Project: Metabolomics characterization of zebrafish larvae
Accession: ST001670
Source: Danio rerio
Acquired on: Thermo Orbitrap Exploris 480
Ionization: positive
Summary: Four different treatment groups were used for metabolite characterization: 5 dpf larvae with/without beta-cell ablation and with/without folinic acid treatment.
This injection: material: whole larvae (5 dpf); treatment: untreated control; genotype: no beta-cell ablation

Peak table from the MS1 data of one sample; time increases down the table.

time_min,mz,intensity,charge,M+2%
2.59,568.313,1.1e5,-,-
2.59,774.600,1.1e5,-,-
2.59,315.163,1.1e5,-,-
2.59,784.585,1.0e5,-,-
2.61,888.560,4.2e5,1,-
2.61,758.569,3.7e5,1,-
2.61,611.504,2.0e5,1,-
2.61,325.249,1.5e5,-,-
2.61,860.539,1.4e5,-,-
2.61,789.668,1.4e5,-,-
2.61,183.042,9.9e4,-,-
2.61,871.533,9.2e4,-,-
2.62,583.255,6.0e5,1,-
2.62,158.117,4.4e5,-,-
2.62,266.106,3.3e5,-,-
2.62,564.555,1.8e5,-,-
2.62,581.240,1.6e5,-,-
2.62,265.253,1.1e5,-,-
2.62,178.044,9.6e4,-,-
2.62,850.545,9.3e4,-,-
2.63,446.095,4.4e5,1,-
2.63,215.128,1.9e5,-,-
2.63,733.553,1.6e5,-,-
2.63,582.244,1.4e5,-,-
2.63,748.585,1.2e5,-,-
2.64,566.336,5.7e5,1,-
2.64,257.995,5.3e5,1,-
2.64,354.337,3.0e5,1,-
2.64,257.000,1.4e5,-,-
2.64,273.135,1.3e5,-,-
2.64,510.033,9.7e4,-,-
2.65,387.079,7.3e5,1,-
2.65,563.551,4.6e5,-,-
2.65,599.503,4.0e5,1,-
2.65,859.531,2.4e5,-,-
2.65,295.212,1.7e5,-,-
2.65,271.119,1.6e5,-,-
2.65,100.287,1.5e5,-,-
2.65,315.228,1.5e5,-,-
2.65,311.233,1.4e5,-,-
2.65,474.075,1.3e5,-,-
2.65,276.180,1.3e5,-,-
2.65,243.207,1.3e5,-,-
2.65,331.129,1.3e5,-,-
2.65,746.568,1.2e5,-,-
2.65,720.556,1.2e5,-,-
2.65,343.205,1.1e5,-,-
2.65,200.128,1.1e5,-,-
2.65,169.076,1.0e5,-,-
2.65,485.356,1.0e5,-,-
2.65,834.717,1.0e5,-,-
2.65,592.333,9.3e4,-,-
2.65,760.514,9.2e4,-,-
2.65,861.547,9.1e4,-,-
2.66,82.053,4.2e5,-,-
2.66,188.165,1.5e5,-,-
2.66,270.206,1.1e5,-,-
2.66,578.317,1.0e5,-,-
2.67,156.077,1.4e5,-,-
2.67,227.164,9.4e4,-,-
2.69,352.091,4.8e5,-,-
2.69,766.561,4.4e5,1,-
2.69,415.233,2.0e5,-,-
2.69,193.159,1.9e5,-,-
2.69,554.238,1.6e5,1,-
2.69,222.052,1.5e5,-,-
2.69,818.655,1.3e5,-,-
2.69,618.458,1.2e5,-,-
2.69,853.563,1.1e5,-,-
2.69,456.343,1.1e5,-,-
2.69,144.138,1.0e5,-,-
2.69,336.253,9.2e4,-,-
2.70,327.098,8.3e5,1,-
2.70,450.270,5.9e5,1,-
2.70,364.342,5.0e5,1,-
2.70,198.185,4.5e5,-,-
2.70,806.694,4.3e5,-,-
2.70,878.575,4.2e5,1,-
2.70,408.368,4.2e5,1,-
2.70,577.519,3.9e5,-,-
2.70,452.395,3.9e5,1,-
2.70,496.421,3.8e5,-,-
2.70,346.332,3.7e5,1,-
2.70,284.170,3.7e5,-,-
2.70,805.690,3.6e5,-,-
2.70,285.221,2.8e5,-,-
2.70,601.519,2.8e5,1,-
2.70,240.144,2.6e5,-,-
2.70,180.174,2.6e5,-,-
2.70,613.640,2.4e5,-,-
2.70,191.081,2.3e5,-,-
2.70,575.504,2.0e5,1,-
2.70,227.128,2.0e5,-,-
2.70,302.132,2.0e5,-,-
2.70,804.687,1.9e5,-,-
2.70,211.170,1.9e5,-,-
2.70,334.223,1.9e5,-,-
2.70,356.264,1.7e5,-,-
2.70,391.342,1.7e5,-,-
2.70,223.117,1.7e5,-,-
